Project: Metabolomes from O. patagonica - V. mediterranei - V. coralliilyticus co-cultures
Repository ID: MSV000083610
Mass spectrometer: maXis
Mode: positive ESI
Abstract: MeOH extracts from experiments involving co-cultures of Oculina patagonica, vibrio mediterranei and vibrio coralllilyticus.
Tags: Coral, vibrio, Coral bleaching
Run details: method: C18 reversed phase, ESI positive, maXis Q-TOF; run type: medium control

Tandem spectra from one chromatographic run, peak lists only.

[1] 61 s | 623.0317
623.036 : 1000; 540.008 : 790; 477.986 : 437; 558.018 : 236; 476.003 : 230; 415.974 : 216; 541.006 : 180; 455.994 : 179; 351.962 : 120; 373.965 : 115; 413.981 : 111; 393.979 : 109; 393.932 : 81; 289.943 : 70; 331.952 : 69; 602.040 : 68; 204.969 : 67; 457.999 : 66; 391.970 : 66; 309.953 : 65; 458.982 : 57; 478.983 : 51; 559.020 : 50; 333.948 : 49; 199.972 : 46; 125.993 : 45; 206.970 : 43; 310.004 : 42; 352.944 : 42; 416.960 : 42; 205.982 : 40; 560.664 : 40; 167.028 : 39; 289.879 : 39; 290.930 : 39; 437.976 : 39

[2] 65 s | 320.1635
172.114 : 1000; 217.137 : 511; 218.138 : 178; 120.084 : 167; 173.119 : 115; 189.127 : 104; 141.101 : 86; 104.054 : 78; 174.110 : 75; 169.132 : 63; 147.115 : 56; 124.112 : 45; 219.133 : 43; 167.092 : 40

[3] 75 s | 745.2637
276.136 : 1000; 397.137 : 989; 120.082 : 873; 165.102 : 873; 328.118 : 708; 147.078 : 482; 199.076 : 473; 426.087 : 413; 345.155 : 400; 415.142 : 400; 311.091 : 383; 457.166 : 333; 297.049 : 322; 495.121 : 295; 201.127 : 292; 259.106 : 281; 310.101 : 241; 647.301 : 237; 608.198 : 208; 510.217 : 205; 241.076 : 204; 312.147 : 199; 355.127 : 199; 282.109 : 190; 293.098 : 190; 171.079 : 182; 298.042 : 177; 258.113 : 161; 173.134 : 158; 476.180 : 155; 603.243 : 155; 399.140 : 151; 398.115 : 147; 518.090 : 145; 580.207 : 143; 318.155 : 142

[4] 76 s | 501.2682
203.102 : 1000; 244.093 : 773; 133.063 : 458; 197.131 : 450; 243.133 : 444; 157.134 : 347; 222.123 : 341; 195.075 : 323; 227.070 : 310; 213.089 : 298; 129.064 : 294; 283.092 : 279; 130.047 : 273; 227.102 : 256; 300.151 : 234; 165.106 : 217; 241.082 : 217; 198.086 : 211; 300.130 : 203; 129.103 : 196; 240.130 : 188; 226.091 : 175; 244.133 : 170; 154.053 : 169; 102.055 : 165; 441.194 : 159; 354.122 : 157; 215.141 : 151; 239.106 : 150; 386.714 : 147; 259.104 : 135; 370.455 : 132; 114.094 : 127; 349.110 : 127; 140.080 : 126; 153.069 : 126

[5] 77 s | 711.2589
413.201 : 1000; 296.124 : 431; 344.182 : 373; 227.102 : 366; 321.155 : 359; 349.153 : 208; 613.270 : 202; 139.088 : 196; 167.081 : 184; 165.067 : 178; 414.210 : 165; 195.076 : 150; 261.127 : 146; 711.260 : 139; 342.165 : 135; 326.178 : 134; 345.195 : 132; 450.214 : 124; 596.259 : 124; 250.120 : 121; 118.084 : 119; 297.129 : 112; 314.130 : 110; 595.285 : 110; 199.110 : 109; 479.194 : 107; 244.164 : 103; 478.197 : 98; 127.090 : 97; 268.126 : 92; 183.081 : 91; 203.084 : 91; 484.245 : 88; 225.092 : 85; 419.188 : 84; 447.149 : 84

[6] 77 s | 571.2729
187.111 : 1000; 268.099 : 647; 286.103 : 314; 258.111 : 181; 185.061 : 169; 203.067 : 164; 215.135 : 160; 216.095 : 151; 245.118 : 148; 136.077 : 145; 143.042 : 127; 169.137 : 122; 274.150 : 119; 240.104 : 113; 304.092 : 109; 547.265 : 106; 253.126 : 102; 224.107 : 98; 554.292 : 98; 115.087 : 95; 394.224 : 94; 197.135 : 93; 269.091 : 91; 368.156 : 91; 139.021 : 90; 225.084 : 88; 251.135 : 87; 229.139 : 87; 428.216 : 87; 185.094 : 86; 153.113 : 85; 437.121 : 84; 341.189 : 83; 186.086 : 82; 234.084 : 82; 244.129 : 82

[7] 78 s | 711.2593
413.204 : 1000; 344.182 : 747; 296.124 : 597; 227.101 : 420; 321.156 : 415; 167.085 : 352; 414.207 : 320; 595.273 : 295; 349.148 : 249; 229.117 : 239; 140.011 : 230; 478.190 : 225; 613.302 : 224; 484.245 : 202; 614.291 : 195; 250.114 : 171; 261.124 : 167; 225.088 : 136; 168.082 : 127; 350.070 : 123; 577.261 : 119; 183.077 : 119; 326.185 : 117; 252.099 : 116; 155.078 : 115; 342.163 : 115; 270.107 : 110; 297.127 : 110; 210.125 : 110; 394.104 : 107; 497.209 : 107; 368.159 : 104; 223.133 : 100; 396.180 : 99; 496.203 : 98; 165.063 : 92

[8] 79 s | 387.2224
187.111 : 1000; 173.128 : 616; 145.099 : 594; 173.092 : 427; 201.123 : 236; 110.072 : 216; 132.101 : 173; 211.111 : 170; 241.038 : 167; 143.115 : 166; 185.004 : 165; 284.144 : 155; 320.109 : 145; 116.073 : 133; 281.150 : 129; 120.069 : 122; 162.101 : 120; 141.100 : 118; 154.053 : 118; 157.041 : 118; 124.040 : 115; 115.101 : 114; 134.071 : 114; 152.105 : 114; 233.117 : 114; 128.111 : 112; 213.037 : 112; 232.133 : 112; 266.160 : 112; 201.043 : 111; 268.120 : 111; 281.102 : 111; 189.085 : 110; 228.163 : 110; 265.008 : 110; 183.094 : 107

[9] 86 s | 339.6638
235.081 : 1000; 304.108 : 908; 322.115 : 617; 323.125 : 255; 294.120 : 237; 244.126 : 231; 147.078 : 189; 305.107 : 151; 110.076 : 151; 236.084 : 144; 227.105 : 141; 129.103 : 125; 228.101 : 94; 189.080 : 90; 217.073 : 85; 130.049 : 84; 324.138 : 75; 197.128 : 72; 295.127 : 72; 245.069 : 70; 190.062 : 69; 244.172 : 63; 165.052 : 62; 292.098 : 60; 288.118 : 58; 303.078 : 57; 161.085 : 57; 297.115 : 56; 248.106 : 55; 209.124 : 54; 98.060 : 54; 253.175 : 54; 177.100 : 51; 231.147 : 51; 230.181 : 50; 263.067 : 50

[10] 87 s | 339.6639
304.104 : 1000; 235.083 : 748; 322.109 : 490; 227.102 : 340; 130.049 : 281; 294.116 : 244; 244.128 : 214; 305.108 : 182; 236.086 : 157; 217.072 : 154; 155.092 : 134; 323.114 : 130; 110.069 : 125; 304.165 : 109; 147.075 : 103; 147.095 : 96; 245.118 : 93; 193.069 : 91; 198.162 : 91; 290.197 : 86; 323.138 : 84; 314.141 : 78; 294.147 : 77; 322.189 : 75; 169.132 : 74; 127.086 : 73; 168.033 : 73; 187.085 : 73; 102.067 : 72; 248.081 : 69; 192.066 : 67; 188.074 : 63; 227.138 : 63; 265.170 : 63; 281.123 : 63; 136.062 : 62

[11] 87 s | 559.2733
244.129 : 1000; 147.076 : 286; 227.104 : 103; 245.130 : 103; 183.148 : 98; 129.067 : 96; 148.080 : 68; 415.162 : 68; 201.127 : 66; 203.064 : 63; 147.120 : 61; 263.071 : 51; 326.114 : 42; 216.115 : 41

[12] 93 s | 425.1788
245.079 : 1000; 203.105 : 674; 346.125 : 577; 134.047 : 566; 197.129 : 538; 217.120 : 366; 314.171 : 323; 327.121 : 281; 244.096 : 255; 231.096 : 236; 120.082 : 233; 227.064 : 230; 213.087 : 200; 110.072 : 199; 129.100 : 191; 244.130 : 181; 315.174 : 159; 130.105 : 147; 155.119 : 139; 232.104 : 139; 235.118 : 138; 223.104 : 129; 129.068 : 121; 157.099 : 119; 159.073 : 105; 328.111 : 103; 343.185 : 98; 247.082 : 96; 255.111 : 94; 102.044 : 91; 324.176 : 88; 148.068 : 87; 168.070 : 86; 250.165 : 86; 397.193 : 84; 293.140 : 83

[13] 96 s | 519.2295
215.139 : 1000; 197.128 : 685; 259.089 : 465; 317.101 : 362; 241.079 : 293; 299.090 : 284; 225.121 : 262; 148.059 : 247; 243.129 : 233; 102.058 : 208; 201.085 : 206; 216.143 : 174; 281.074 : 166; 173.091 : 121; 170.117 : 116; 261.121 : 116; 244.126 : 111; 242.080 : 110; 129.075 : 103; 245.131 : 101; 104.048 : 97; 300.098 : 86; 354.165 : 81; 226.133 : 79; 187.110 : 77; 437.196 : 75; 289.108 : 72; 286.138 : 69; 130.053 : 67; 231.098 : 66; 262.121 : 66; 255.123 : 65; 173.127 : 64; 196.077 : 62; 240.100 : 61; 213.086 : 60

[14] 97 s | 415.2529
211.144 : 1000; 183.149 : 923; 159.093 : 748; 316.185 : 667; 303.096 : 592; 197.128 : 461; 256.142 : 396; 169.133 : 357; 219.110 : 275; 125.074 : 265; 132.082 : 242; 219.135 : 236; 317.189 : 231; 320.123 : 230; 198.130 : 195; 304.096 : 182; 184.149 : 178; 170.060 : 169; 284.135 : 143; 212.137 : 140; 415.253 : 122; 157.100 : 120; 245.112 : 113; 144.076 : 107; 170.138 : 94; 298.168 : 94; 171.073 : 73; 309.163 : 70; 306.145 : 70; 220.116 : 68; 261.124 : 65; 310.225 : 64; 120.085 : 63; 244.098 : 63; 98.060 : 60; 205.109 : 60

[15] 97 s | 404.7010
323.144 : 1000; 229.155 : 754; 266.125 : 721; 288.108 : 545; 305.137 : 472; 155.093 : 393; 245.110 : 391; 276.115 : 337; 249.104 : 307; 226.123 : 296; 110.073 : 290; 228.182 : 254; 110.138 : 238; 173.127 : 234; 356.132 : 226; 248.116 : 213; 367.177 : 213; 251.136 : 210; 299.165 : 210; 168.073 : 209; 175.073 : 206; 244.131 : 204; 282.142 : 200; 356.175 : 188; 178.133 : 181; 129.105 : 177; 148.057 : 165; 235.118 : 165; 335.144 : 162; 274.121 : 157; 198.132 : 154; 254.077 : 154; 253.168 : 153; 138.129 : 151; 181.058 : 151; 210.131 : 151

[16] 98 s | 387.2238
229.155 : 1000; 131.083 : 244; 230.159 : 177; 199.143 : 65; 235.084 : 61; 169.098 : 61; 129.100 : 60; 323.144 : 58; 198.090 : 57; 144.080 : 57; 305.173 : 54; 266.119 : 51; 255.092 : 51; 186.123 : 47; 166.061 : 46; 186.071 : 45; 131.168 : 45; 128.068 : 44; 254.072 : 42; 228.103 : 40; 267.149 : 40; 361.201 : 40

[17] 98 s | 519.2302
215.139 : 1000; 259.090 : 725; 241.085 : 612; 173.092 : 462; 197.132 : 408; 201.088 : 372; 148.060 : 284; 183.077 : 224; 372.173 : 203; 213.087 : 184; 202.089 : 173; 317.098 : 161; 314.127 : 150; 216.141 : 140; 130.046 : 135; 225.119 : 135; 260.098 : 134; 243.127 : 124; 187.106 : 123; 104.054 : 122; 213.132 : 117; 198.129 : 111; 173.124 : 110; 170.116 : 97; 244.125 : 97; 299.085 : 95; 400.162 : 89; 147.082 : 88; 257.096 : 88; 467.223 : 83; 231.093 : 81; 356.157 : 81; 102.055 : 81; 129.099 : 81; 141.062 : 80; 302.139 : 80

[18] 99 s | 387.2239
229.153 : 1000; 131.081 : 127; 116.072 : 121; 136.080 : 114; 230.157 : 98; 183.148 : 94; 159.078 : 88; 110.073 : 78; 145.093 : 53; 157.101 : 46; 156.078 : 46; 153.103 : 44; 132.082 : 40

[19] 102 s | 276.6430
110.071 : 1000; 227.113 : 381; 167.087 : 312; 116.074 : 235; 188.072 : 213; 155.097 : 203; 156.080 : 194; 266.125 : 178; 213.090 : 164; 143.116 : 129; 111.077 : 115; 185.089 : 108; 259.126 : 99; 231.113 : 93; 139.086 : 86; 250.103 : 81; 205.099 : 81; 178.130 : 80; 138.061 : 72; 209.110 : 72; 249.107 : 71; 221.104 : 67; 248.115 : 67; 169.132 : 67; 204.071 : 66; 224.159 : 64; 123.074 : 63; 235.119 : 61; 101.060 : 60; 103.054 : 60; 136.075 : 55; 253.176 : 55; 98.064 : 54; 215.101 : 54; 128.079 : 54; 250.150 : 54

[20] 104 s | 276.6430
110.074 : 1000; 155.095 : 621; 227.112 : 601; 169.131 : 505; 111.076 : 278; 249.097 : 265; 258.147 : 245; 212.120 : 230; 185.096 : 228; 209.119 : 224; 156.077 : 218; 266.122 : 212; 253.167 : 161; 171.060 : 158; 151.055 : 142; 112.037 : 141; 234.117 : 137; 166.066 : 136; 136.081 : 130; 248.135 : 130; 145.037 : 129; 213.127 : 129; 214.126 : 129; 116.071 : 124; 246.104 : 124; 184.051 : 122; 250.116 : 116; 213.148 : 115; 252.105 : 115; 193.101 : 113; 152.086 : 111; 227.064 : 111; 139.044 : 109; 129.102 : 100; 167.061 : 100; 204.045 : 100

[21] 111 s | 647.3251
243.133 : 1000; 314.170 : 937; 215.135 : 389; 201.085 : 388; 229.117 : 299; 217.077 : 250; 244.136 : 210; 413.240 : 197; 187.141 : 191; 414.234 : 147; 315.176 : 136; 235.096 : 124; 344.185 : 113; 226.082 : 112; 171.114 : 111; 201.117 : 109; 216.140 : 103; 129.101 : 95; 287.140 : 93; 564.283 : 84; 245.104 : 84; 197.048 : 83; 147.081 : 81; 443.180 : 81; 116.071 : 78; 547.241 : 75; 282.182 : 74; 184.094 : 73; 500.228 : 73; 214.165 : 72; 253.113 : 72; 218.082 : 71; 378.153 : 71; 173.089 : 70; 532.105 : 68; 269.149 : 65

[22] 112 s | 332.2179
187.146 : 1000; 142.127 : 289; 188.147 : 220; 141.100 : 107; 211.109 : 102; 199.070 : 100; 225.105 : 96; 183.115 : 83; 119.075 : 77; 174.096 : 73; 245.064 : 70; 125.108 : 69; 152.081 : 63; 245.125 : 61; 136.053 : 59; 114.057 : 58; 310.119 : 58; 172.107 : 57; 118.091 : 57; 129.099 : 57; 266.130 : 56; 260.106 : 55; 101.068 : 53; 124.105 : 52; 212.118 : 52; 258.143 : 52; 144.119 : 49; 146.000 : 49; 182.065 : 49; 237.156 : 47; 261.021 : 47; 231.170 : 47; 217.066 : 45; 200.073 : 45; 169.095 : 44; 313.099 : 44

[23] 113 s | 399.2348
286.151 : 1000; 399.232 : 522; 209.096 : 250; 132.101 : 189; 271.173 : 143; 240.151 : 141; 287.156 : 140; 129.067 : 134; 116.074 : 112; 213.126 : 107; 269.127 : 106; 112.088 : 103; 317.688 : 99; 115.090 : 93; 229.155 : 93; 298.115 : 91; 213.087 : 80; 269.148 : 78; 340.192 : 78; 154.072 : 76; 263.178 : 76; 137.079 : 74; 116.100 : 73; 238.105 : 72; 102.060 : 72; 157.136 : 72; 252.089 : 71; 363.101 : 71; 216.146 : 68; 198.137 : 68; 127.046 : 67; 252.126 : 67; 162.061 : 66; 95.062 : 66; 175.130 : 65; 364.102 : 64

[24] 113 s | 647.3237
314.168 : 1000; 243.135 : 842; 217.084 : 431; 244.136 : 315; 215.139 : 281; 201.122 : 257; 235.093 : 222; 229.116 : 193; 218.083 : 188; 315.172 : 188; 226.113 : 161; 171.112 : 152; 129.102 : 144; 217.114 : 124; 143.120 : 121; 179.034 : 119; 413.234 : 119; 429.221 : 113; 243.191 : 110; 216.143 : 105; 183.148 : 104; 385.249 : 95; 292.113 : 94; 342.119 : 93; 275.066 : 92; 147.115 : 89; 232.084 : 88; 286.127 : 85; 311.085 : 83; 270.147 : 80; 125.070 : 79; 302.146 : 78; 427.707 : 78; 235.185 : 76; 334.174 : 76; 501.243 : 76

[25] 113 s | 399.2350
286.150 : 1000; 399.237 : 400; 209.086 : 330; 287.148 : 207; 181.102 : 142; 213.129 : 106; 183.146 : 90; 271.148 : 87; 240.144 : 86; 143.120 : 81; 288.149 : 79; 138.089 : 78; 115.095 : 74; 268.139 : 74; 166.086 : 72; 151.083 : 70; 121.087 : 67; 200.057 : 67; 198.045 : 64; 230.112 : 64; 288.092 : 64; 198.125 : 63; 215.132 : 62; 139.049 : 61; 252.100 : 60; 138.066 : 59; 310.890 : 58; 162.100 : 57; 216.051 : 55; 244.129 : 55; 371.123 : 55; 345.233 : 54; 271.207 : 53; 334.263 : 53; 149.057 : 52; 148.061 : 52

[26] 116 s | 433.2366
433.237 : 1000; 336.189 : 507; 239.135 : 274; 136.077 : 168; 120.084 : 149; 197.129 : 149; 337.194 : 114; 231.112 : 89; 305.161 : 85; 158.094 : 83; 138.039 : 80; 147.048 : 73; 223.112 : 73; 168.105 : 70; 201.122 : 68; 387.209 : 64; 175.070 : 62; 337.161 : 62; 240.106 : 60; 321.077 : 59; 202.129 : 58; 235.109 : 57; 197.097 : 56; 110.072 : 53; 163.076 : 52; 116.088 : 51; 171.080 : 51; 381.183 : 51; 159.094 : 50; 198.133 : 50; 320.082 : 50; 431.185 : 50; 270.160 : 49; 405.253 : 48; 355.176 : 48; 146.028 : 47

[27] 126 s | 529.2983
244.128 : 1000; 203.102 : 646; 201.126 : 528; 147.077 : 346; 173.094 : 211; 227.099 : 185; 199.112 : 184; 130.051 : 176; 199.071 : 174; 102.053 : 167; 145.100 : 160; 215.141 : 150; 129.107 : 145; 245.083 : 143; 197.129 : 139; 286.147 : 135; 345.183 : 125; 245.134 : 124; 262.100 : 105; 233.110 : 104; 285.145 : 103; 227.143 : 100; 431.207 : 100; 185.064 : 95; 148.082 : 94; 204.110 : 92; 187.103 : 84; 301.161 : 82; 293.166 : 81; 243.116 : 75; 459.201 : 74; 255.136 : 73; 112.090 : 68; 143.083 : 67; 101.073 : 65; 378.655 : 64

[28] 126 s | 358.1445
181.098 : 1000; 229.154 : 531; 209.096 : 296; 182.101 : 241; 247.119 : 212; 134.039 : 208; 305.100 : 182; 110.073 : 172; 223.129 : 142; 185.175 : 139; 210.097 : 139; 246.122 : 139; 152.036 : 132; 130.101 : 125; 268.140 : 123; 209.059 : 121; 156.102 : 120; 215.141 : 117; 339.109 : 117; 226.947 : 115; 197.125 : 114; 181.137 : 108; 150.067 : 105; 171.099 : 105; 169.096 : 104; 247.030 : 103; 208.103 : 100; 251.106 : 100; 228.079 : 99; 322.183 : 99; 156.076 : 95; 195.107 : 94; 171.115 : 93; 201.085 : 90; 287.090 : 90; 258.136 : 88

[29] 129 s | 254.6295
110.071 : 1000; 227.111 : 525; 143.116 : 126; 251.151 : 111; 156.074 : 110; 234.120 : 96; 209.103 : 74; 181.106 : 64; 229.108 : 58; 169.138 : 56; 141.070 : 54; 120.086 : 52; 158.083 : 52; 103.052 : 52; 199.095 : 51; 183.039 : 47; 181.137 : 47; 142.067 : 43; 135.095 : 43; 136.084 : 43; 171.056 : 43; 228.113 : 42; 163.108 : 41

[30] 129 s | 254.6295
110.072 : 1000; 227.112 : 604; 251.151 : 272; 209.100 : 236; 156.076 : 234; 111.076 : 224; 234.123 : 194; 245.136 : 144; 181.107 : 142; 166.065 : 132; 138.065 : 128; 223.151 : 104; 228.115 : 100; 141.069 : 98; 169.094 : 94; 178.134 : 89; 166.082 : 83; 110.104 : 81; 169.140 : 79; 204.109 : 67; 211.104 : 67; 180.124 : 63; 205.109 : 62; 144.128 : 59; 233.137 : 59; 96.045 : 58; 231.120 : 58; 169.057 : 57; 180.074 : 57; 143.115 : 55; 113.072 : 54; 199.115 : 52; 159.086 : 52; 252.162 : 51; 197.170 : 49; 124.040 : 49

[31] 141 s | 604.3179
288.192 : 1000; 175.110 : 837; 171.113 : 482; 289.194 : 336; 245.111 : 172; 183.152 : 172; 129.102 : 141; 314.171 : 105; 357.259 : 95; 173.054 : 86; 244.093 : 86; 284.123 : 85; 201.128 : 84; 173.128 : 81; 243.176 : 77; 216.097 : 74; 217.122 : 71; 270.177 : 71; 172.118 : 69; 157.096 : 67; 118.088 : 67; 601.302 : 65; 169.137 : 63; 249.110 : 62; 199.104 : 58; 604.321 : 57; 215.137 : 54; 189.120 : 53; 199.079 : 52; 219.083 : 50; 227.177 : 49; 133.064 : 48; 261.123 : 48; 201.079 : 46; 332.141 : 46; 277.127 : 45

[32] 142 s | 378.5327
201.123 : 1000; 120.082 : 332; 141.101 : 278; 173.095 : 272; 159.088 : 208; 244.164 : 201; 156.104 : 197; 156.080 : 179; 171.080 : 165; 183.114 : 151; 155.092 : 150; 217.081 : 144; 187.072 : 141; 317.226 : 139; 199.106 : 136; 337.136 : 135; 247.071 : 134; 315.174 : 133; 218.136 : 131; 147.124 : 126; 200.143 : 126; 110.072 : 125; 218.075 : 125; 99.012 : 124; 237.115 : 124; 297.188 : 124; 234.126 : 122; 185.108 : 119; 148.042 : 114; 165.119 : 113; 233.126 : 113; 315.205 : 113; 216.139 : 112; 167.075 : 111; 271.133 : 109; 117.072 : 107

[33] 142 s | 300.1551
120.080 : 1000; 121.083 : 671; 110.072 : 559; 143.119 : 556; 132.102 : 378; 141.068 : 373; 195.081 : 263; 129.102 : 238; 205.025 : 220; 226.122 : 218; 189.126 : 216; 126.056 : 201; 130.068 : 196; 124.040 : 193; 157.061 : 178; 198.092 : 175; 100.074 : 166; 241.104 : 165; 183.113 : 159; 140.158 : 155; 193.058 : 149; 137.070 : 148; 111.101 : 145; 167.080 : 144; 156.083 : 142; 144.070 : 141; 218.125 : 139; 151.081 : 137; 196.184 : 137; 134.098 : 134; 108.024 : 127; 231.130 : 127; 141.142 : 122; 141.050 : 121; 166.031 : 121; 241.065 : 120

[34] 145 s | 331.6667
306.119 : 1000; 249.098 : 821; 221.103 : 332; 307.124 : 173; 250.102 : 137; 223.083 : 129; 130.051 : 84; 278.122 : 77; 244.131 : 63; 176.082 : 55; 147.075 : 47; 222.106 : 44; 308.127 : 42; 129.104 : 42; 110.072 : 40

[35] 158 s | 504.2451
244.129 : 1000; 147.077 : 511; 203.102 : 502; 173.130 : 439; 201.123 : 362; 197.128 : 230; 181.094 : 229; 243.132 : 210; 215.141 : 206; 233.128 : 205; 185.091 : 183; 129.097 : 166; 147.113 : 160; 259.139 : 160; 502.272 : 149; 130.088 : 143; 183.151 : 136; 274.103 : 136; 257.136 : 133; 159.114 : 126; 217.139 : 122; 227.149 : 118; 226.114 : 115; 183.111 : 111; 136.075 : 110; 191.080 : 110; 110.073 : 109; 504.245 : 106; 184.120 : 104; 407.239 : 104; 211.111 : 102; 119.100 : 100; 218.083 : 99; 266.125 : 99; 282.109 : 98; 219.080 : 96

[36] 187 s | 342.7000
243.135 : 1000; 215.140 : 612; 213.088 : 269; 230.114 : 156; 244.138 : 84; 216.141 : 66; 133.062 : 55; 185.165 : 41; 211.144 : 40

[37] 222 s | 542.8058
360.191 : 1000; 263.139 : 766; 212.103 : 463; 296.198 : 341; 229.157 : 287; 197.128 : 282; 361.195 : 270; 230.116 : 238; 298.176 : 224; 264.142 : 201; 169.134 : 178; 217.136 : 174; 365.218 : 150; 331.163 : 129; 337.221 : 125; 119.085 : 120; 195.079 : 119; 235.145 : 110; 183.146 : 104; 397.244 : 100; 245.126 : 92; 126.056 : 90; 244.133 : 88; 213.095 : 82; 173.129 : 80; 215.139 : 80; 252.135 : 78; 496.314 : 73; 412.216 : 71; 195.114 : 70; 287.136 : 70; 155.084 : 65; 478.315 : 64; 313.154 : 63; 369.245 : 62; 338.242 : 60

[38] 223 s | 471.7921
217.133 : 1000; 116.070 : 712; 183.147 : 609; 110.071 : 544; 136.072 : 542; 399.197 : 521; 169.130 : 513; 251.146 : 499; 211.147 : 462; 229.153 : 354; 223.154 : 340; 447.270 : 339; 201.120 : 302; 155.076 : 286; 301.173 : 273; 240.166 : 272; 358.234 : 270; 286.172 : 262; 334.187 : 255; 245.127 : 237; 391.207 : 230; 212.149 : 228; 360.171 : 224; 184.113 : 220; 371.196 : 219; 329.189 : 207; 171.143 : 203; 417.219 : 197; 271.172 : 194; 224.158 : 188; 448.271 : 186; 246.131 : 184; 275.122 : 184; 167.080 : 182; 413.707 : 182; 245.157 : 181

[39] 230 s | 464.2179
407.676 : 1000; 408.178 : 403; 464.219 : 223; 358.143 : 162; 408.672 : 105; 223.155 : 100; 414.685 : 97; 183.145 : 89; 188.072 : 82; 229.153 : 78; 230.116 : 73; 205.093 : 62; 410.185 : 59; 235.149 : 53; 136.075 : 52; 415.186 : 51; 359.148 : 48; 350.146 : 46; 351.166 : 45; 234.105 : 44; 211.143 : 44; 287.103 : 42; 336.146 : 41

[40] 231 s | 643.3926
244.131 : 1000; 229.154 : 564; 342.237 : 460; 211.144 : 434; 245.128 : 291; 387.239 : 277; 183.151 : 275; 217.133 : 258; 155.082 : 210; 643.385 : 210; 325.186 : 175; 268.165 : 173; 230.161 : 139; 399.201 : 138; 634.399 : 125; 438.280 : 119; 147.076 : 117; 512.287 : 103; 415.235 : 102; 284.126 : 97; 310.216 : 95; 197.127 : 91; 302.145 : 89; 274.155 : 87; 301.152 : 80; 440.244 : 76; 606.402 : 76; 233.134 : 75; 230.115 : 72; 343.243 : 71; 127.090 : 70; 296.194 : 69; 226.116 : 68; 326.203 : 63; 337.222 : 63; 227.105 : 61
